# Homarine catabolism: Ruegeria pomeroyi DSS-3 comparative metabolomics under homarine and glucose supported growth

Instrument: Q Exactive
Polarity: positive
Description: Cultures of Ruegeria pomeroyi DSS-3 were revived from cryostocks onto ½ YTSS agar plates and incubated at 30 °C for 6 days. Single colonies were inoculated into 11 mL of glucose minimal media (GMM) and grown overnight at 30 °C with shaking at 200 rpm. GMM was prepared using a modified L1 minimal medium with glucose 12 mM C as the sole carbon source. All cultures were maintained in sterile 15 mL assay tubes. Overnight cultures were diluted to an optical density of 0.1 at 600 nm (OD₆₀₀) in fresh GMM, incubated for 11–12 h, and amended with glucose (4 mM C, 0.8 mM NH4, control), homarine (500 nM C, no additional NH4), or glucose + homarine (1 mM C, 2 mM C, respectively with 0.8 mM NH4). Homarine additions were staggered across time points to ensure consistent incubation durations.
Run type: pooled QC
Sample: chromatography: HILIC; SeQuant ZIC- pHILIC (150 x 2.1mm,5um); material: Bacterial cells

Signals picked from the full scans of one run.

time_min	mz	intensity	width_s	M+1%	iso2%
23.25	123.0405	5.1e6	624	-	-
23.29	125.0381	7.8e5	607	-	-
23.31	165.0675	5.9e5	632	11	-
23.36	95.0497	1.9e5	16	-	-
23.37	180.0445	9.9e5	507	7	-
23.37	166.0462	3.2e5	143	-	-
23.39	199.0415	2.1e5	140	-	-
23.42	74.0608	5.8e5	11	-	-
23.48	143.0397	2.4e5	136	-	-
23.55	124.0439	2.3e5	514	-	-
23.56	74.0608	7.7e5	9	-	-
23.56	87.0559	1.9e5	24	-	-
23.58	118.0654	6.9e5	44	-	-
23.61	73.0404	3.2e5	20	-	-
23.69	75.0560	3.4e5	28	-	-
23.75	95.0497	3.1e5	23	-	-
23.78	62.0608	2.1e5	77	-	-
23.92	94.0456	4.3e5	342	-	-
23.95	95.0497	4.2e5	18	-	-
24.03	126.1027	4.2e5	7	-	-
24.03	118.0352	3.1e5	32	-	-
24.12	86.0607	1.8e5	41	-	-
24.17	83.0610	4.6e5	5	-	-
24.17	94.0456	4.2e5	8	-	-
24.25	100.0248	9.4e5	88	-	-
24.26	155.9819	2.2e5	130	13	-
24.31	118.0352	3.8e5	16	-	-
24.33	94.0456	3.9e5	17	-	-
24.37	141.0509	2.6e6	124	13	15
24.37	87.0559	5.8e5	35	5	-
24.37	137.0823	1.9e5	46	-	-
24.40	151.0353	3.2e5	132	15	-
24.40	198.0551	1.9e5	66	-	-
24.42	97.9918	1.2e6	155	-	-
24.42	139.0978	2.0e5	13	-	-
24.43	86.0844	1.9e5	26	-	-
24.50	182.0776	1.4e6	117	10	14
24.50	157.0285	4.8e5	91	-	-
24.50	200.0881	1.9e5	60	-	-
24.51	159.0615	4.6e5	73	-	-
24.57	95.0497	6.1e5	33	-	-
24.62	87.0559	7.0e5	16	-	-
24.62	113.0713	3.8e5	61	-	-
24.67	122.0065	2.5e5	103	-	-
24.68	116.0022	3.9e5	79	-	-
24.77	113.0713	3.7e5	11	-	-
24.83	212.0952	7.2e5	108	-	-
24.93	82.0144	3.5e5	126	-	-
24.97	119.0818	9.4e6	4	-	-
24.97	128.1184	3.9e6	4	-	-
24.97	141.1135	2.7e5	4	-	-
24.97	152.1184	2.7e5	3	-	-
24.97	153.1135	2.6e5	4	-	-
24.97	118.1059	2.0e5	4	-	-
24.97	127.1061	2.0e5	4	-	-
24.97	151.0979	1.8e5	5	-	-
